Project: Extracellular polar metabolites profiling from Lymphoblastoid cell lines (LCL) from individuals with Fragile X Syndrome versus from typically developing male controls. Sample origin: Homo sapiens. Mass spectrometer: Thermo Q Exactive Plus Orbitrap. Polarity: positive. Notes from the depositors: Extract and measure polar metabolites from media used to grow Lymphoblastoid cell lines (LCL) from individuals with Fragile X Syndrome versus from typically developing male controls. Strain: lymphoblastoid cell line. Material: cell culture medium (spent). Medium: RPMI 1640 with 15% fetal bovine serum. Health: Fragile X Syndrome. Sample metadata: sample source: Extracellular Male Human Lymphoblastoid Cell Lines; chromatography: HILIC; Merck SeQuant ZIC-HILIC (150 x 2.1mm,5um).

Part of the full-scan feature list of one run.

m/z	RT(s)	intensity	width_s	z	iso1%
70.067	408	2.4e5	9	-	-
204.142	408	2.1e5	16	-	-
254.043	408	1.5e5	16	-	-
252.048	408	1.5e5	19	-	-
156.149	408	1.4e5	85	-	-
185.103	408	1.4e5	20	-	-
182.092	408	9.4e4	19	-	-
104.037	408	7.7e4	10	-	-
279.093	408	7.1e4	78	-	-
287.053	409	2.8e5	13	-	-
152.082	409	2.5e5	21	-	-
164.067	409	2.1e5	81	-	-
71.063	409	2.1e5	11	-	-
375.045	409	1.6e5	14	-	-
192.074	409	1.5e5	16	-	-
289.048	409	1.3e5	16	-	-
92.058	409	6.0e4	13	-	-
327.158	411	1.6e5	19	-	-
160.983	411	1.1e5	37	-	-
215.139	411	9.9e4	20	-	-
108.081	411	8.6e4	40	-	-
151.086	411	8.2e4	94	-	-
107.967	411	7.7e4	10	-	-
97.056	411	6.5e4	17	-	-
109.076	412	2.2e5	112	-	-
126.091	412	1.6e5	40	-	-
236.072	412	1.2e5	27	-	-
120.052	412	1.1e5	14	-	-
320.053	412	6.4e4	14	-	-
143.081	413	3.5e5	39	-	-
117.077	413	3.3e5	13	-	-
211.105	413	2.7e5	11	-	-
116.029	413	2.7e5	11	-	-
144.138	413	2.7e5	103	-	-
273.107	413	2.4e5	19	-	-
70.064	413	2.0e5	9	-	-
142.086	413	1.5e5	21	-	-
155.042	413	1.4e5	20	-	-
175.119	413	1.2e5	21	-	-
96.068	413	1.2e5	7	-	-
137.107	413	1.1e5	66	-	-
75.056	413	8.4e4	79	-	-
188.107	413	7.1e4	20	-	-
95.049	415	3.0e5	16	-	-
283.132	415	1.8e5	16	-	-
140.126	415	1.7e5	23	-	-
171.089	415	1.3e5	16	-	-
353.063	415	1.0e5	13	-	-
284.330	415	8.1e4	30	-	-
115.050	416	4.2e5	16	-	-
133.061	416	4.0e5	16	-	-
277.089	416	2.8e5	16	-	-
90.055	416	1.7e5	16	-	-
235.080	416	1.7e5	36	-	-
445.164	416	1.5e5	21	-	-
363.089	416	1.0e5	7	-	-
307.064	416	8.7e4	13	-	-
126.103	418	2.1e5	22	-	-
163.098	418	8.7e4	33	-	-
134.117	418	6.9e4	62	-	-
365.104	418	6.0e4	12	-	-
186.124	418	4.7e4	13	-	-
447.157	418	3.6e4	9	-	-
117.069	419	2.5e5	17	-	-
145.133	419	7.3e4	62	-	-
110.097	419	6.6e4	47	-	-
248.026	419	5.5e4	9	-	-
194.045	419	5.0e4	9	-	-
290.159	419	4.5e4	13	-	-
170.154	419	4.0e4	16	-	-
134.081	421	1.9e5	27	-	-
143.118	421	1.1e5	17	-	-
153.040	421	1.1e5	12	-	-
531.350	421	9.5e4	33	-	-
228.232	421	8.1e4	68	-	-
127.123	421	7.0e4	66	-	-
149.082	421	6.6e4	30	-	-
83.086	421	6.3e4	30	-	-
167.093	421	6.3e4	32	-	-
279.101	421	6.0e4	12	-	-
154.134	421	5.6e4	23	-	-
132.981	421	5.2e4	16	-	-
116.962	421	5.1e4	17	-	-
186.008	421	4.9e4	55	-	-
134.060	421	3.9e4	12	-	-
271.143	421	3.7e4	12	-	-
519.370	422	6.5e4	26	-	-
153.138	422	5.5e4	50	-	-
185.128	422	5.4e4	10	-	-
173.165	422	5.1e4	12	-	-
204.102	422	4.9e4	14	-	-
128.953	423	4.1e5	12	-	-
128.107	423	6.8e4	36	-	-
113.103	423	6.3e4	10	-	-
139.098	423	5.3e4	20	-	-
183.149	423	5.1e4	49	-	-
99.100	423	5.0e4	53	-	-
244.079	425	2.9e5	12	-	-
287.080	425	2.4e5	13	-	-
181.008	425	1.6e5	9	-	-
233.063	425	1.4e5	10	-	-
160.108	425	1.2e5	13	-	-
152.070	425	1.1e5	37	-	-
89.108	425	9.9e4	16	-	-
144.927	425	8.5e4	13	-	-
260.073	425	7.7e4	14	-	-
417.376	425	7.3e4	30	-	-
137.071	425	6.9e4	30	-	-
134.071	425	6.1e4	16	-	-
339.263	425	5.2e4	20	-	-
179.092	425	5.0e4	39	-	-
201.196	425	3.3e4	9	-	-
139.988	426	2.5e5	126	-	-
244.097	426	2.4e5	29	-	-
161.092	426	1.2e5	16	-	-
141.983	426	1.2e5	13	-	-
167.081	426	7.4e4	68	-	-
624.170	426	6.6e4	6	-	-
105.111	426	5.3e4	23	-	-
225.098	426	4.7e4	26	-	-
102.066	426	4.6e4	27	-	-
133.133	426	4.3e4	19	-	-
413.083	428	2.1e5	16	-	-
162.102	428	9.5e4	16	-	-
114.104	428	9.0e4	58	-	-
281.029	428	7.4e4	11	-	-
261.120	428	7.0e4	7	-	-
181.108	428	3.6e4	17	-	-
101.108	429	1.9e5	116	-	-
162.104	429	1.8e5	14	-	-
165.051	429	8.7e4	10	-	-
709.513	429	7.3e4	24	-	-
138.102	429	6.1e4	27	-	-
185.184	429	6.0e4	22	-	-
190.050	429	5.9e4	23	-	-
136.048	429	5.8e4	13	-	-
145.097	429	5.5e4	36	-	-
127.098	429	4.9e4	23	-	-
181.014	429	4.5e4	20	-	-
349.051	429	4.5e4	9	-	-
278.016	429	4.4e4	6	-	-
313.175	429	4.2e4	10	-	-
150.055	431	7.3e4	62	-	-
224.111	431	7.3e4	65	-	-
220.133	431	5.2e4	47	-	-
89.073	431	4.4e4	6	-	-
181.097	431	3.3e4	29	-	-
202.082	432	4.0e5	13	-	-
163.109	432	1.8e5	14	-	-
392.192	432	1.5e5	13	-	-
249.108	432	9.1e4	11	-	-
198.087	432	6.1e4	33	-	-
101.060	432	5.3e4	60	-	-
81.070	432	4.9e4	60	-	-
154.122	432	4.7e4	27	-	-
95.086	432	4.4e4	45	-	-
109.101	432	4.3e4	19	-	-
112.039	432	3.2e4	9	-	-
284.196	434	2.5e5	30	-	-
103.039	434	9.7e4	14	-	-
139.086	434	8.5e4	46	-	-
176.952	434	7.5e4	20	-	-
161.165	434	7.3e4	29	-	-
233.149	434	5.7e4	16	-	-
407.074	434	5.1e4	11	-	-
100.040	434	4.9e4	47	-	-
358.233	434	4.7e4	11	-	-
180.113	434	4.5e4	20	-	-
161.096	434	4.0e4	9	-	-
102.092	435	2.8e5	23	-	-
174.956	435	2.3e5	16	-	-
180.102	435	1.5e5	26	-	-
131.085	435	1.4e5	279	-	-
148.042	435	1.3e5	17	-	-
390.104	435	1.3e5	16	-	-
198.112	435	1.1e5	29	-	-
186.076	435	1.0e5	22	-	-
142.142	435	9.9e4	36	-	-
197.128	435	9.5e4	29	-	-
179.126	435	9.2e4	47	-	-
173.092	435	7.6e4	17	-	-
168.065	435	7.3e4	20	-	-
97.040	435	6.9e4	42	-	-
378.247	435	6.3e4	10	-	-
136.112	435	5.6e4	40	-	-
262.128	435	5.4e4	16	-	-
173.165	435	5.0e4	34	-	-
193.108	435	4.9e4	22	-	-
319.295	435	4.7e4	22	-	-
133.079	435	4.7e4	33	-	-
244.117	435	4.6e4	9	-	-
200.201	435	4.6e4	47	-	-
212.212	435	4.5e4	10	-	-
412.086	435	4.1e4	14	-	-
169.072	435	4.0e4	14	-	-
196.096	435	4.0e4	29	-	-
150.066	435	3.4e4	14	-	-
162.118	436	3.0e5	7	-	-
415.180	436	3.0e5	13	1	21
145.049	436	2.1e5	16	-	-
314.084	436	1.8e5	13	1	25
238.070	436	1.4e5	11	-	-
215.983	436	1.3e5	22	-	-
124.897	436	1.2e5	26	-	-
277.199	436	7.8e4	59	-	-
88.112	436	7.8e4	32	-	-
246.112	436	7.7e4	14	-	-
217.979	436	7.7e4	16	-	-
307.026	436	7.6e4	11	-	-
170.081	436	6.6e4	34	-	-
109.029	436	6.4e4	14	-	-
226.107	436	5.9e4	27	-	-
172.169	436	5.8e4	58	-	-
261.988	436	5.4e4	30	-	-
88.073	436	5.4e4	22	-	-
123.092	436	5.2e4	50	-	-
138.091	436	5.1e4	49	-	-
103.087	436	5.0e4	29	-	-
173.047	436	5.0e4	14	-	-
140.037	436	5.0e4	13	-	-
260.058	436	4.3e4	6	-	-
185.092	436	3.9e4	10	-	-
149.971	436	3.5e4	14	-	-
250.061	436	3.3e4	7	-	-
174.131	436	3.1e4	11	-	-
180.086	438	3.5e5	17	-	-
337.160	438	1.7e5	13	-	-
175.954	438	8.1e4	39	-	-
240.142	438	7.8e4	27	-	-
222.097	438	7.4e4	30	-	-
169.133	438	6.8e4	47	-	-
87.100	438	5.7e4	23	-	-
226.070	438	5.5e4	7	-	-
147.973	438	5.1e4	7	-	-
211.144	438	4.5e4	19	-	-
216.123	438	3.9e4	19	-	-
663.451	438	3.9e4	26	-	-
154.086	439	2.4e5	24	-	-
188.035	439	1.7e5	13	-	-
267.173	439	1.6e5	27	-	-
242.065	439	1.5e5	10	-	-
385.128	439	1.2e5	9	-	-
126.895	439	9.9e4	26	-	-
226.128	439	8.9e4	11	-	-
190.118	439	8.3e4	11	-	-
176.105	439	6.8e4	9	-	-
219.071	439	6.2e4	11	-	-
210.017	439	6.1e4	11	-	-
171.049	439	6.1e4	14	-	-
84.056	439	5.3e4	47	-	-
150.091	439	5.3e4	52	-	-
104.024	439	5.2e4	17	-	-
140.034	439	4.2e4	9	-	-
81.034	439	4.2e4	24	-	-
133.097	439	4.1e4	23	-	-
85.029	441	2.6e5	19	-	-
226.082	441	2.0e5	14	-	-
127.039	441	1.9e5	17	-	-
147.022	441	1.9e5	13	-	-
139.050	441	1.7e5	66	-	-
156.102	441	1.5e5	13	-	-
279.118	441	1.2e5	10	-	-
97.029	441	1.2e5	16	-	-
169.035	441	9.8e4	10	-	-
91.123	441	8.4e4	17	-	-
213.094	441	8.3e4	39	-	-
102.055	441	7.4e4	20	-	-
75.027	441	5.9e4	9	-	-
81.058	441	4.9e4	32	-	-
150.128	441	4.9e4	33	-	-
163.060	441	4.5e4	16	-	-
86.084	441	4.2e4	45	-	-
130.086	442	3.6e5	17	-	-
386.145	442	2.0e5	11	-	-
214.099	442	1.1e5	37	-	-
518.150	442	1.1e5	9	-	-
330.101	442	7.4e4	10	-	-
193.133	442	6.1e4	59	-	-
385.149	442	5.3e4	10	-	-
150.112	442	3.5e4	13	-	-
525.472	442	3.3e4	7	-	-
191.057	444	2.5e5	17	1	18
160.060	444	5.9e4	13	-	-
136.062	444	5.5e4	24	-	-
107.061	444	5.4e4	40	-	-
210.079	444	4.3e4	10	-	-
259.092	445	4.1e5	13	1	9
416.193	445	2.8e5	10	-	-
247.057	445	1.5e5	9	-	-
127.050	445	1.2e5	14	-	-
256.092	445	1.2e5	14	-	-
212.084	445	1.0e5	14	-	-
98.984	445	6.5e4	13	-	-
415.196	445	6.4e4	10	-	-
127.100	445	5.6e4	16	-	-
159.157	445	5.6e4	50	-	-
215.094	445	5.4e4	32	-	-
302.070	445	5.0e4	9	-	-
164.107	445	4.0e4	24	-	-
170.085	445	3.6e4	9	-	-
142.948	445	3.2e4	7	-	-
146.060	446	8.9e4	16	-	-
212.104	446	8.5e4	36	-	-
419.137	446	6.6e4	12	-	-
184.206	446	3.3e4	10	-	-
156.984	448	4.7e4	19	-	-
133.101	448	3.7e4	14	-	-
161.096	448	3.5e4	19	-	-
186.112	448	2.7e4	10	-	-
205.061	449	1.2e5	20	-	-
250.092	449	4.7e4	23	-	-
206.068	449	4.4e4	9	-	-
758.219	449	3.8e4	10	-	-
182.092	449	3.8e4	17	-	-
127.099	449	3.5e4	10	-	-
130.032	449	3.0e4	13	-	-
198.011	449	2.8e4	9	-	-
289.041	451	3.8e4	7	-	-
213.123	451	3.3e4	16	-	-
713.066	452	3.4e5	13	-	-
448.050	452	1.7e5	13	-	-
177.043	452	1.6e5	14	-	-
130.050	452	1.3e5	34	-	-
503.050	452	9.5e4	13	-	-
495.062	452	7.6e4	12	-	-
182.033	452	4.6e4	27	-	-
147.076	452	4.6e4	24	-	-
159.051	452	4.5e4	14	-	-
552.058	452	4.4e4	12	-	-
79.022	452	3.6e4	17	-	-
135.080	452	2.9e4	16	-	-
338.049	454	3.7e5	12	-	-
446.053	454	3.3e5	13	-	-
711.069	454	2.8e5	13	-	-
340.047	454	2.8e5	12	-	-
499.056	454	2.8e5	12	-	-
444.056	454	2.6e5	13	-	-
262.128	454	2.1e5	12	-	-
497.059	454	2.1e5	12	-	-
501.053	454	2.0e5	12	-	-
336.052	454	1.8e5	13	-	-
717.060	454	1.6e5	13	-	-
709.071	454	1.6e5	13	-	-
285.046	454	1.5e5	14	-	-
179.040	454	1.5e5	14	-	-
393.050	454	1.3e5	12	-	-
391.053	454	1.2e5	14	-	-
442.059	454	1.1e5	12	-	-
287.043	454	1.0e5	12	-	-
342.044	454	1.0e5	14	-	-
83.050	454	9.1e4	17	-	-
283.049	454	8.2e4	14	-	-
450.047	454	8.1e4	13	-	-
719.057	454	6.4e4	12	-	-
707.073	454	4.3e4	9	-	-
194.093	454	3.5e4	10	-	-
251.038	454	3.4e4	12	-	-
344.041	454	3.3e4	6	-	-
241.179	454	2.8e4	9	-	-
715.063	455	3.1e5	13	-	-
183.086	455	2.0e5	10	-	-
373.150	455	1.0e5	10	-	-
264.107	455	9.8e4	14	-	-
147.065	455	9.1e4	13	-	-
165.076	455	8.6e4	10	-	-
304.086	455	8.0e4	13	-	-
388.341	455	5.4e4	26	-	-
389.056	455	5.3e4	10	-	-
395.047	455	5.2e4	12	-	-
155.081	455	4.7e4	26	-	-
181.037	455	4.6e4	12	-	-
192.086	455	4.6e4	9	-	-
113.046	455	3.9e4	19	-	-
190.082	455	3.3e4	10	-	-
418.208	457	2.3e5	13	1	18
129.055	457	1.6e5	17	-	-
287.059	457	9.9e4	13	-	-
87.044	457	8.4e4	34	-	-
286.139	458	1.3e5	20	-	-
252.107	459	3.2e5	10	-	-
332.117	459	2.0e5	16	-	-
282.118	459	1.7e5	16	1	19
283.140	459	1.5e5	12	-	-
264.053	459	1.2e5	23	-	-
234.097	459	1.0e5	23	-	-
216.981	459	8.3e4	45	-	-
120.056	459	4.3e4	17	-	-
178.035	459	3.9e4	16	-	-
416.192	461	2.8e5	7	-	-
337.160	461	2.6e5	9	-	-
241.129	461	1.8e5	17	-	-
182.085	461	1.0e5	12	-	-
265.103	461	1.0e5	7	-	-
248.112	461	8.3e4	12	-	-
252.144	461	7.4e4	60	-	-
82.945	461	6.8e4	36	-	-
188.103	461	6.8e4	12	-	-
133.061	461	6.3e4	6	-	-
141.006	461	5.2e4	22	-	-
368.424	461	4.9e4	10	-	-
